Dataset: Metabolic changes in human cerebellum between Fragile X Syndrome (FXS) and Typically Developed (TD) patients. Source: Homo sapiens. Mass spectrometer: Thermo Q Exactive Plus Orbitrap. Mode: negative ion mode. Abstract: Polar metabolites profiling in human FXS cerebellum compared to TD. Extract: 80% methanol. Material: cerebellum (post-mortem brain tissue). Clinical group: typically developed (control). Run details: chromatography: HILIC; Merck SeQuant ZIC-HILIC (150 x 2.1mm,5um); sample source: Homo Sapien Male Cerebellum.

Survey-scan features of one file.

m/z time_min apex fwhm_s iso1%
338.989 11.32 2.9e4 19 -
210.892 11.32 2.6e4 42 -
99.924 11.34 9.6e4 88 -
138.909 11.34 4.2e4 115 -
90.026 11.34 2.6e4 16 -
205.035 11.36 2.8e4 13 -
99.007 11.36 2.6e4 45 -
219.992 11.39 3.2e4 31 -
121.028 11.41 2.2e5 6 -
80.964 11.44 2.4e5 10 -
136.051 11.44 1.6e5 6 -
78.958 11.44 1.6e5 15 -
131.035 11.44 1.5e5 6 -
107.024 11.44 9.4e4 4 -
118.040 11.44 7.0e4 4 -
225.089 11.44 3.1e4 4 -
228.089 11.44 2.7e4 4 -
236.887 11.44 2.7e4 55 -
138.019 11.44 2.6e4 29 -
131.081 11.46 2.2e5 10 -
111.044 11.46 3.0e4 47 -
115.039 11.49 1.8e5 22 -
148.051 11.53 2.4e5 6 -
91.021 11.53 2.4e5 19 -
122.035 11.53 2.1e5 6 -
136.051 11.53 1.9e5 7 -
163.062 11.53 1.7e5 7 -
134.035 11.53 1.7e5 6 -
131.035 11.53 1.4e5 4 -
171.067 11.53 1.3e5 7 -
91.029 11.53 1.3e5 7 -
107.024 11.53 1.3e5 6 -
92.024 11.53 1.2e5 7 -
159.066 11.53 1.2e5 7 -
175.062 11.53 1.2e5 7 -
82.028 11.53 1.2e5 6 -
120.056 11.53 1.1e5 7 -
157.051 11.53 1.1e5 7 -
121.051 11.53 1.1e5 6 -
150.066 11.53 1.1e5 7 -
124.050 11.53 9.8e4 6 -
189.077 11.53 8.7e4 7 -
186.078 11.53 8.3e4 7 -
108.019 11.53 8.2e4 6 -
162.066 11.53 8.2e4 6 -
172.062 11.53 8.1e4 6 -
105.045 11.53 7.8e4 9 -
125.034 11.53 7.5e4 6 -
97.039 11.53 7.4e4 6 -
110.035 11.53 7.4e4 6 -
118.040 11.53 6.9e4 6 -
138.066 11.53 6.3e4 6 -
111.055 11.53 5.2e4 7 -
166.061 11.53 5.0e4 6 -
144.056 11.53 4.8e4 6 -
216.089 11.53 4.7e4 6 -
139.050 11.53 4.5e4 6 -
160.062 11.53 4.3e4 6 -
214.072 11.53 4.0e4 10 -
138.030 11.53 3.9e4 6 -
127.050 11.53 3.5e4 10 -
228.089 11.53 2.9e4 6 -
114.933 11.56 2.3e5 12 -
130.040 11.56 9.4e4 7 -
131.035 11.58 1.0e5 9 -
116.923 11.58 3.1e4 10 -
116.930 11.61 1.1e5 6 -
146.024 11.63 2.4e5 50 -
115.039 11.63 1.6e5 6 -
194.876 11.63 3.8e4 81 -
100.984 11.66 1.7e5 67 -
108.019 11.66 4.8e4 4 -
97.028 11.66 4.8e4 9 -
101.034 11.66 2.9e4 124 -
91.021 11.75 2.5e5 10 -
115.039 11.75 1.9e5 22 -
123.044 11.75 1.0e5 19 -
122.032 11.75 2.6e4 20 -
129.055 11.78 1.7e5 109 -
159.113 11.78 3.5e4 15 -
109.076 11.78 3.2e4 12 -
178.933 11.78 2.9e4 64 -
206.163 11.78 2.7e4 46 -
162.959 11.80 5.1e4 25 -
220.887 11.80 3.0e4 41 -
188.939 11.80 2.8e4 45 -
107.035 11.83 2.4e5 22 -
84.008 11.83 1.9e5 71 -
145.051 11.83 1.2e5 16 -
91.029 11.83 1.1e5 9 -
121.051 11.83 7.8e4 6 -
110.035 11.83 5.0e4 4 -
118.040 11.83 4.9e4 12 -
187.062 11.83 4.4e4 4 -
190.073 11.83 3.2e4 9 -
206.046 11.83 3.2e4 64 -
144.056 11.83 2.9e4 4 -
224.916 11.85 2.7e4 61 -
120.065 11.87 1.5e5 15 -
240.888 11.90 4.5e4 54 -
116.923 11.90 3.0e4 10 -
110.035 11.92 2.8e4 12 -
91.021 11.95 2.5e5 15 -
80.964 11.95 2.4e5 9 -
114.933 11.95 2.2e5 22 -
174.917 11.95 3.6e4 38 -
134.912 11.95 3.0e4 213 -
121.028 11.97 2.5e5 10 -
190.858 11.97 3.9e4 58 -
183.967 11.97 2.6e4 57 -
97.028 11.99 3.6e4 25 -
116.923 11.99 3.1e4 7 -
109.941 11.99 2.7e4 30 -
140.071 12.02 2.8e4 118 -
123.044 12.04 1.0e5 36 -
216.869 12.04 4.4e4 80 -
213.149 12.04 3.6e4 39 -
80.964 12.07 2.5e5 7 -
237.007 12.07 3.0e4 10 -
120.065 12.09 1.4e5 15 -
161.893 12.09 8.1e4 71 -
239.871 12.09 7.9e4 77 -
116.958 12.09 7.5e4 169 -
168.049 12.09 3.1e4 118 -
143.070 12.12 1.3e5 12 -
116.923 12.12 3.0e4 25 -
182.988 12.12 2.8e4 76 -
115.039 12.14 1.9e5 12 -
294.831 12.14 3.0e4 25 -
338.795 12.14 2.7e4 19 -
146.965 12.19 1.6e5 55 -
256.862 12.19 3.7e4 57 -
131.035 12.21 1.2e5 6 -
111.055 12.21 4.1e4 26 -
119.024 12.21 3.3e4 9 -
120.065 12.24 1.5e5 15 -
116.931 12.24 8.4e4 13 -
182.931 12.24 3.3e4 65 -
146.024 12.26 2.2e5 33 -
100.984 12.26 1.7e5 38 -
159.893 12.26 9.4e4 46 -
74.992 12.26 2.8e4 80 -
214.908 12.26 2.7e4 20 -
115.039 12.28 1.9e5 19 -
124.050 12.28 5.3e4 10 -
101.059 12.31 1.5e5 17 -
166.956 12.31 3.5e4 65 -
201.077 12.31 3.2e4 10 -
99.007 12.36 3.1e4 26 -
144.066 12.36 2.7e4 6 -
216.928 12.36 2.6e4 9 -
163.062 12.38 2.4e5 6 -
122.035 12.38 2.4e5 6 -
91.029 12.38 2.1e5 10 -
134.035 12.38 2.0e5 6 -
98.023 12.38 2.0e5 65 -
92.024 12.38 2.0e5 6 -
131.035 12.38 1.9e5 10 -
82.028 12.38 1.8e5 6 -
175.062 12.38 1.7e5 6 -
101.059 12.38 1.5e5 12 -
121.051 12.38 1.5e5 7 -
150.066 12.38 1.5e5 7 -
133.051 12.38 1.4e5 12 -
124.050 12.38 1.4e5 6 -
147.067 12.38 1.3e5 6 -
107.024 12.38 1.3e5 6 -
95.024 12.38 1.3e5 6 -
108.019 12.38 1.2e5 6 -
110.035 12.38 1.1e5 7 -
162.066 12.38 1.1e5 10 -
149.046 12.38 1.0e5 7 -
187.062 12.38 9.5e4 7 -
138.066 12.38 9.4e4 6 -
177.077 12.38 9.0e4 6 -
125.034 12.38 9.0e4 7 -
166.061 12.38 8.7e4 6 -
164.046 12.38 7.6e4 6 -
97.039 12.38 7.6e4 7 -
152.046 12.38 6.9e4 6 -
111.055 12.38 6.9e4 6 -
173.046 12.38 6.5e4 10 -
179.056 12.38 5.3e4 6 -
146.035 12.38 4.8e4 13 -
151.050 12.38 3.5e4 33 -
230.104 12.38 3.5e4 4 -
127.050 12.38 3.4e4 6 -
228.089 12.38 3.3e4 7 -
146.045 12.38 3.1e4 33 -
127.014 12.38 3.1e4 19 -
143.070 12.41 1.6e5 46 -
234.872 12.41 1.1e5 119 -
236.870 12.43 6.6e4 101 -
196.903 12.43 4.7e4 125 -
122.032 12.43 2.6e4 22 -
238.870 12.48 1.2e5 128 -
230.076 12.48 8.1e4 13 -
263.019 12.48 5.2e4 17 -
347.124 12.48 4.8e4 13 -
219.028 12.48 4.0e4 22 -
285.000 12.48 3.1e4 19 -
303.012 12.48 3.1e4 20 -
201.033 12.48 2.7e4 10 -
157.129 12.48 2.6e4 12 -
230.151 12.48 1.5e5 15 -
265.057 12.50 6.4e4 16 5
330.077 12.50 2.9e4 12 28
240.871 12.53 1.6e5 132 -
185.090 12.53 8.3e4 17 -
100.932 12.53 7.9e4 16 -
219.992 12.53 6.4e4 23 -
245.023 12.53 6.0e4 12 -
313.186 12.53 5.6e4 12 12
115.920 12.53 5.6e4 17 -
135.055 12.53 3.0e4 7 -
99.044 12.53 2.8e4 64 -
156.066 12.53 2.6e4 16 -
206.163 12.53 2.6e4 32 -
237.871 12.55 1.1e5 124 -
133.013 12.55 2.7e4 16 -
96.976 12.55 2.7e4 87 -
99.925 12.58 8.9e4 107 -
115.039 12.60 1.9e5 15 -
120.065 12.60 1.4e5 17 -
136.051 12.60 1.3e5 12 -
91.029 12.60 1.2e5 9 -
131.035 12.60 1.0e5 6 -
166.061 12.60 4.5e4 15 -
146.035 12.60 3.8e4 17 -
201.077 12.60 3.4e4 6 -
228.089 12.60 3.4e4 4 -
93.008 12.60 3.2e4 7 -
133.040 12.60 3.1e4 6 -
160.062 12.60 3.0e4 6 -
183.102 12.60 2.8e4 55 -
242.873 12.62 6.6e4 89 -
114.055 12.62 2.8e4 26 -
201.906 12.65 3.3e4 205 -
206.046 12.65 3.1e4 28 -
172.105 12.65 3.1e4 81 -
116.923 12.65 2.6e4 6 -
191.057 12.67 4.8e4 16 -
184.062 12.67 4.7e4 15 -
97.028 12.67 4.2e4 15 -
200.093 12.67 3.6e4 15 -
123.019 12.67 2.8e4 10 -
243.100 12.67 2.7e4 4 -
100.984 12.70 1.8e5 12 -
129.055 12.70 1.6e5 16 -
141.055 12.70 3.0e4 60 -
160.051 12.72 4.9e4 19 -
146.024 12.74 2.3e5 10 -
94.992 12.74 1.3e5 108 -
178.933 12.74 3.1e4 19 -
131.035 12.77 1.5e5 12 -
118.040 12.77 9.1e4 12 -
144.056 12.77 4.1e4 9 -
214.073 12.77 3.6e4 10 -
419.988 12.77 3.4e4 10 -
174.066 12.77 3.2e4 6 -
134.071 12.77 3.0e4 19 -
114.933 12.79 2.4e5 22 -
98.023 12.79 1.7e5 73 -
216.853 12.79 9.8e4 15 -
175.062 12.79 9.6e4 19 -
149.046 12.79 6.8e4 17 -
172.062 12.79 6.5e4 10 -
202.073 12.79 5.9e4 10 -
108.019 12.79 5.9e4 19 -
216.089 12.79 5.3e4 16 -
210.078 12.79 3.5e4 12 -
228.089 12.79 3.1e4 12 -
212.094 12.79 2.9e4 6 -
135.055 12.79 2.9e4 10 -
109.076 12.79 2.8e4 86 -
364.026 12.79 2.7e4 10 -
216.051 12.82 3.9e4 12 -
116.932 12.82 3.4e4 20 -
358.019 12.82 3.5e4 12 -
131.081 12.84 1.7e5 6 -
342.044 12.84 1.1e5 11 12
159.527 12.84 9.8e4 9 -
202.942 12.84 3.8e4 68 -
114.933 12.87 2.4e5 10 -
240.051 12.87 3.9e4 12 -
303.055 12.87 3.8e4 9 -
191.019 12.87 3.2e4 55 -
116.923 12.89 3.1e4 16 -
163.062 12.91 2.4e5 6 -
122.035 12.91 2.3e5 6 -
134.035 12.91 2.2e5 6 -
91.029 12.91 2.1e5 6 -
159.066 12.91 2.0e5 6 -
157.051 12.91 1.9e5 6 -
171.067 12.91 1.8e5 6 -
150.066 12.91 1.8e5 6 -
133.051 12.91 1.8e5 4 -
120.055 12.91 1.7e5 7 -
118.040 12.91 1.7e5 4 -
130.040 12.91 1.7e5 6 -
92.024 12.91 1.6e5 6 -
121.051 12.91 1.6e5 6 -
175.062 12.91 1.4e5 6 -
90.008 12.91 1.3e5 6 -
105.045 12.91 1.3e5 6 -
110.035 12.91 1.2e5 4 -
162.066 12.91 1.1e5 6 -
172.062 12.91 1.1e5 6 -
147.067 12.91 1.1e5 4 -
108.019 12.91 1.1e5 6 -
124.050 12.91 9.5e4 7 -
173.046 12.91 9.0e4 6 -
198.078 12.91 8.7e4 4 -
146.071 12.91 8.6e4 4 -
187.062 12.91 8.6e4 4 -
138.066 12.91 6.8e4 6 -
119.024 12.91 6.6e4 4 -
152.045 12.91 6.4e4 7 -
201.077 12.91 6.4e4 4 -
214.073 12.91 5.8e4 4 -
228.089 12.91 5.3e4 4 -
183.067 12.91 4.9e4 6 -
179.056 12.91 4.6e4 6 -
225.089 12.91 4.3e4 4 -
229.084 12.91 3.6e4 4 -
242.105 12.91 3.2e4 4 -
127.050 12.91 3.1e4 22 -
126.030 12.91 2.9e4 12 -
243.100 12.91 2.9e4 6 -
226.073 12.91 2.8e4 4 -
96.976 12.91 2.8e4 17 -
232.084 12.91 2.8e4 4 -
241.084 12.91 2.8e4 4 -
230.068 12.91 2.7e4 4 -
255.100 12.91 2.7e4 3 -
156.077 12.94 5.7e4 19 -
87.044 12.96 1.5e5 112 -
120.065 12.96 1.5e5 23 -
178.059 12.96 6.4e4 19 -
258.082 12.96 5.1e4 12 -
347.216 12.96 3.8e4 11 -
99.007 12.96 3.2e4 68 -
369.198 12.97 7.9e4 13 -
293.063 12.97 4.8e4 18 -
121.028 12.99 2.5e5 16 -
174.101 12.99 5.0e4 19 -
271.081 12.99 3.8e4 16 -
229.024 12.99 3.5e4 17 -
384.193 12.99 2.9e4 15 -
404.105 12.99 2.8e4 16 -
115.039 13.01 2.2e5 22 -
211.060 13.01 8.1e4 20 -
235.079 13.01 7.1e4 22 -
109.941 13.01 3.7e4 39 -
313.022 13.01 3.1e4 17 -
182.988 13.01 2.7e4 77 -
114.933 13.04 2.5e5 6 -
313.007 13.04 4.7e4 19 -
251.053 13.04 3.7e4 20 -
145.051 13.06 2.2e5 7 -
107.024 13.06 6.4e4 13 -
110.035 13.06 5.3e4 7 -
138.066 13.06 4.1e4 10 -
164.046 13.06 3.8e4 6 -
140.045 13.06 3.4e4 7 -
151.039 13.06 3.1e4 16 -
151.050 13.06 2.6e4 13 -
136.050 13.08 1.7e5 7 -
91.029 13.08 1.3e5 9 -
131.035 13.08 1.1e5 6 -
133.051 13.08 9.8e4 15 -
150.066 13.08 9.6e4 13 -
149.046 13.08 8.2e4 7 -
118.040 13.08 7.5e4 13 -
147.067 13.08 6.5e4 16 -
187.062 13.08 6.1e4 7 -
93.008 13.08 5.4e4 9 -
160.051 13.08 4.9e4 13 -
177.077 13.08 4.9e4 19 -
146.035 13.08 4.8e4 6 -
198.078 13.08 4.6e4 12 -
146.071 13.08 4.3e4 7 -
202.073 13.08 4.2e4 17 -
133.040 13.08 3.8e4 7 -
214.073 13.08 3.7e4 7 -
201.077 13.08 3.6e4 13 -
144.056 13.08 3.5e4 15 -
188.057 13.08 3.3e4 7 -
212.094 13.08 3.1e4 13 -
166.061 13.08 3.1e4 10 -
138.030 13.08 2.8e4 10 -
174.066 13.08 2.7e4 9 -
210.078 13.08 2.6e4 13 -
91.021 13.11 2.5e5 12 -
120.065 13.11 1.4e5 6 -
116.923 13.13 3.2e4 7 -
90.026 13.13 2.6e4 23 -
258.157 13.14 3.3e4 22 7
91.029 13.18 9.2e4 9 -
131.035 13.20 8.1e4 7 -
